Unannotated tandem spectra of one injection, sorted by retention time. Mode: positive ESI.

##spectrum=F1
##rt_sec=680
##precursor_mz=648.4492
#m/z (Th) | INTENSITY
216.9187 | 0.7
264.2717 | 1.9
309.2803 | 4.5
310.2820 | 1.0
645.5098 | 0.9
645.6013 | 1.5
646.4347 | 3.2
646.6104 | 1.1
646.9354 | 2.8
648.4487 | 100.0

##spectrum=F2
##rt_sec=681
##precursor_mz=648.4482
#m/z (Th) | INTENSITY
80.9496 | 1.9
137.0601 | 2.1
216.9209 | 2.0
309.2814 | 3.1
310.2895 | 2.9
577.5378 | 2.3
588.5406 | 5.0
589.5406 | 4.0
645.5919 | 3.6
646.4326 | 2.9
646.6092 | 3.7
646.9361 | 2.7
648.4489 | 100.0

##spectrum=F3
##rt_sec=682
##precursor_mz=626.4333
#m/z (Th) | INTENSITY
158.9641 | 1.6
179.0665 | 1.6
181.0805 | 3.0
225.0455 | 2.0
236.2356 | 2.8
264.2672 | 5.9
295.1494 | 2.1
300.2854 | 1.6
309.2779 | 2.7
541.0142 | 2.9
623.0338 | 23.2
623.3707 | 3.1
623.5187 | 6.5
624.0334 | 6.9
624.4197 | 2.0
624.5316 | 4.9
624.9094 | 1.9
626.4352 | 100.0

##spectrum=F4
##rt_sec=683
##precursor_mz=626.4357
#m/z (Th) | INTENSITY
158.9636 | 2.2
193.0871 | 3.4
264.2696 | 6.9
265.2796 | 3.9
283.2781 | 3.1
541.0157 | 2.6
623.0285 | 20.7
623.3743 | 3.7
623.5238 | 24.1
624.0344 | 6.7
624.3629 | 3.1
624.4256 | 2.5
624.5333 | 6.8
624.9230 | 6.6
626.4349 | 100.0

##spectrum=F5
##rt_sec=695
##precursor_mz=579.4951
#m/z (Th) | INTENSITY
578.5781 | 5.2
578.6583 | 11.7
579.3511 | 3.8
579.4962 | 100.0
579.6653 | 11.0

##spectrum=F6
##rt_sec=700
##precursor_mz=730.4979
#m/z (Th) | INTENSITY
158.9608 | 6.1
617.5043 | 7.2
686.4377 | 12.7
687.4513 | 7.6
688.4433 | 4.7
727.5073 | 3.6
727.6382 | 8.5
728.5959 | 3.5
730.4999 | 100.0

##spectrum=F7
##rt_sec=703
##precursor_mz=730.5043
#m/z (Th) | INTENSITY
194.9996 | 7.7
226.9547 | 10.3
686.4359 | 38.3
726.9861 | 12.3
727.4697 | 12.1
727.6556 | 8.5
730.5005 | 100.0

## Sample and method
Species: Homo sapiens
Mass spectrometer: maXis
Preparation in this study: Saliva extracted with standard methanol extraction; C18 reversed-phase UHPLC, Bruker maXis Impact, positive mode LC-MS/MS, 12 min gradient.
Extract: methanol
Time: time point 2
Method: Vials
Material: saliva
Project: SEED - Saliva Metabolomics
Keywords: SEED, Saliva
MassIVE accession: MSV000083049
